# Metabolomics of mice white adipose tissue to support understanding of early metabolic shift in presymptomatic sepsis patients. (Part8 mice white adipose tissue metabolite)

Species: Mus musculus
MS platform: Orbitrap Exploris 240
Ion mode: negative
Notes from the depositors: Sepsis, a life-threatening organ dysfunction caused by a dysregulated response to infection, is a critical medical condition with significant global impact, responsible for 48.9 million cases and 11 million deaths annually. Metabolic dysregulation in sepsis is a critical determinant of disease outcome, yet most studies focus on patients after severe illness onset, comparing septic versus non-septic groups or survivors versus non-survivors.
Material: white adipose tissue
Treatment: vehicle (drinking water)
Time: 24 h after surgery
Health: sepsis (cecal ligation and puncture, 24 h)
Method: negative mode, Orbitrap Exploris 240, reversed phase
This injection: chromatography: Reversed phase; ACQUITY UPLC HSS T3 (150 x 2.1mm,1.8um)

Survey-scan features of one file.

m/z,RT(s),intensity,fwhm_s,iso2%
228.846,153,8.2e4,65,-
199.805,153,7.0e4,27,-
203.844,153,5.1e4,35,-
102.933,154,7.2e4,3,-
128.035,155,5.4e4,2,-
210.879,156,7.8e4,90,-
157.863,156,6.1e4,88,-
177.845,156,4.2e4,48,-
173.926,156,1.8e5,5,-
252.900,156,1.4e5,5,-
85.947,156,1.3e5,5,-
119.908,156,1.2e5,5,-
133.907,156,1.1e5,17,-
254.897,156,1.0e5,5,-
290.874,156,7.5e4,5,-
101.934,156,7.4e4,3,-
99.926,156,6.1e4,3,-
288.877,156,5.5e4,5,-
163.897,156,5.0e4,5,-
115.921,156,5.0e4,7,-
134.895,156,4.9e4,5,-
150.876,156,4.4e4,11,-
98.939,156,4.1e4,5,-
147.947,156,3.4e4,5,-
210.958,156,3.2e4,4,-
128.035,157,1.7e5,5,-
262.929,157,1.7e5,5,-
272.958,157,9.0e4,5,-
218.939,157,5.0e4,5,-
298.906,157,4.7e4,5,-
228.968,157,4.6e4,5,-
264.926,157,4.6e4,5,-
227.960,157,3.3e4,5,-
102.934,158,7.5e4,4,-
102.934,162,7.4e4,5,-
216.871,162,4.8e4,35,-
117.929,162,3.9e4,91,-
133.907,164,9.8e4,7,-
201.071,165,3.1e4,31,-
216.870,165,4.8e4,44,-
101.934,167,8.7e4,3,-
134.895,167,7.7e4,5,-
115.921,167,7.1e4,4,-
171.879,167,5.4e4,90,-
121.904,167,4.9e4,6,-
126.874,167,4.6e4,66,-
173.876,167,4.5e4,50,-
133.907,168,1.0e5,10,-
169.907,171,7.5e4,109,-
104.929,171,3.6e4,124,-
230.843,171,5.2e4,99,-
295.882,173,4.2e4,29,-
217.871,173,3.4e4,21,-
148.879,174,8.9e4,111,-
102.933,174,7.5e4,8,-
123.902,176,1.7e5,32,-
218.867,176,3.7e4,54,-
159.860,176,3.6e4,89,-
151.897,177,3.9e4,93,-
463.794,178,5.0e4,90,-
133.907,178,1.1e5,7,-
213.873,179,1.3e5,108,-
293.885,179,1.0e5,107,-
119.908,181,1.5e5,3,-
101.934,181,8.9e4,3,-
163.897,181,7.2e4,3,-
134.895,181,6.6e4,5,-
99.926,181,5.6e4,3,-
130.936,181,5.5e4,3,-
98.939,181,4.9e4,5,-
255.861,181,3.9e4,35,-
261.851,181,3.5e4,30,-
147.947,181,3.3e4,5,-
257.857,181,3.1e4,51,-
453.786,183,7.3e4,109,-
98.907,184,4.4e4,9,-
358.963,184,3.5e4,6,-
234.098,185,4.0e4,5,-
133.907,188,1.0e5,9,-
102.934,190,8.0e4,12,-
119.908,192,7.6e4,8,-
101.934,192,3.9e4,4,-
153.900,197,3.6e4,7,-
366.943,198,6.0e4,5,-
387.001,198,5.6e4,4,-
376.972,198,4.7e4,5,-
368.940,198,4.0e4,5,-
288.084,198,3.3e4,4,-
123.902,202,1.6e5,28,-
133.907,202,1.0e5,13,-
119.907,203,5.7e4,3,-
285.853,203,5.0e4,80,-
115.921,203,3.1e4,3,-
163.897,203,3.1e4,4,-
129.867,204,1.9e5,110,-
238.875,204,1.3e5,108,-
242.887,204,7.2e4,90,-
101.934,204,4.8e4,5,-
216.871,204,3.3e4,6,-
102.934,205,7.0e4,5,-
